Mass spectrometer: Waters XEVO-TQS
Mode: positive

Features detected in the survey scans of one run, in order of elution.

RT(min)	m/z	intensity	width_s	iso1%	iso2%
5.79	58.947	5.8e7	14	-	-
5.79	58.755	5.1e7	14	-	-
5.79	58.499	2.2e7	14	-	-
5.79	60.036	2.0e7	14	-	-
5.79	59.908	1.9e7	16	-	-
5.79	55.937	1.9e7	14	-	-
5.79	59.779	1.8e7	16	-	-
5.79	56.001	1.6e7	14	-	-
5.79	59.715	1.6e7	14	-	-
5.79	146.302	1.5e7	16	-	-
5.79	56.321	1.3e7	16	-	-
5.79	58.434	1.3e7	14	-	-
5.79	55.616	1.2e7	18	-	-
5.79	55.552	1.1e7	14	-	-
5.79	234.226	8.7e6	82	-	-
5.79	55.488	8.2e6	12	-	-
5.79	148.159	5.3e6	57	-	-
5.79	150.016	4.7e6	102	-	-
5.79	82.644	4.4e6	8	-	-
5.79	280.138	4.4e6	102	-	-
5.79	173.647	4.4e6	12	-	-
5.83	59.139	6.0e7	14	-	-
5.83	58.627	4.0e7	14	-	-
5.83	144.316	2.0e7	14	-	-
5.83	59.844	1.9e7	14	-	-
5.83	60.292	1.6e7	14	-	-
5.83	147.519	1.3e7	14	-	-
5.83	144.252	1.3e7	14	-	-
5.83	59.587	1.2e7	14	-	-
5.83	227.182	9.1e6	75	-	-
5.83	173.583	5.7e6	37	-	-
5.83	279.690	5.5e6	61	-	-
5.83	73.805	5.1e6	51	-	-
5.83	181.587	4.8e6	12	-	-
5.83	142.780	4.1e6	27	-	-
5.86	179.602	5.4e6	14	-	-
5.86	127.730	5.2e6	61	-	-
5.86	149.824	3.9e6	35	-	-
5.90	267.652	1.0e7	88	-	-
5.90	235.442	7.9e6	61	-	-
5.90	233.457	6.8e6	100	-	-
5.93	236.211	9.0e6	86	-	-
5.93	269.893	7.4e6	90	-	-
5.93	270.021	7.1e6	106	-	-
5.93	139.770	4.8e6	8	-	-
5.93	280.010	4.6e6	22	-	-
5.93	233.393	4.5e6	14	-	-
5.93	183.765	3.7e6	16	-	-
5.93	337.063	3.7e6	18	-	-
5.96	328.995	3.7e7	10	-	-
5.96	328.931	3.6e7	10	-	-
5.96	328.867	3.5e7	12	-	-
5.96	327.010	3.4e7	6	-	-
5.96	329.123	3.4e7	12	-	-
5.96	329.059	3.4e7	12	-	-
5.96	328.739	3.3e7	8	-	-
5.96	328.803	3.3e7	8	-	-
5.96	327.074	3.2e7	6	-	-
5.96	328.675	3.2e7	6	-	-
5.96	327.202	3.2e7	6	-	-
5.96	327.138	3.1e7	8	-	-
5.96	326.882	3.1e7	8	-	-
5.96	326.754	3.1e7	8	-	-
5.96	326.818	3.0e7	8	-	-
5.96	326.690	2.8e7	8	-	-
5.96	327.266	2.8e7	8	-	-
5.96	329.187	2.8e7	12	-	-
5.96	327.330	2.7e7	6	-	-
5.96	329.251	2.6e7	14	-	-
5.96	328.611	2.6e7	6	-	-
5.96	329.315	2.6e7	10	-	-
5.96	328.547	2.3e7	6	-	-
5.96	326.562	2.3e7	8	-	-
5.96	329.379	2.2e7	14	-	-
5.96	328.483	2.0e7	6	-	-
5.96	327.394	1.8e7	8	-	-
5.96	326.498	1.7e7	8	-	-
5.96	329.443	1.7e7	14	-	-
5.96	331.044	1.4e7	8	-	-
5.96	327.522	1.1e7	8	-	-
5.96	329.507	1.1e7	8	-	-
5.96	330.788	1.1e7	8	-	-
5.96	233.842	1.0e7	100	-	-
5.96	251.003	1.0e7	8	-	-
5.96	330.596	9.3e6	8	-	-
5.96	226.990	8.7e6	73	-	-
5.96	235.891	8.7e6	94	-	-
5.96	250.939	8.5e6	8	-	-
5.96	235.827	8.4e6	104	-	-
5.96	233.521	8.1e6	94	-	-
5.96	253.052	7.6e6	12	-	-
5.96	272.006	7.5e6	10	-	-
5.96	269.829	7.3e6	106	-	-
5.96	252.988	7.1e6	10	-	-
5.96	329.571	7.0e6	12	-	-
5.96	140.154	6.8e6	8	-	-
5.96	270.149	6.6e6	114	-	-
5.96	140.090	6.5e6	10	-	-
5.96	140.026	6.4e6	8	-	-
5.96	139.642	6.0e6	8	-	-
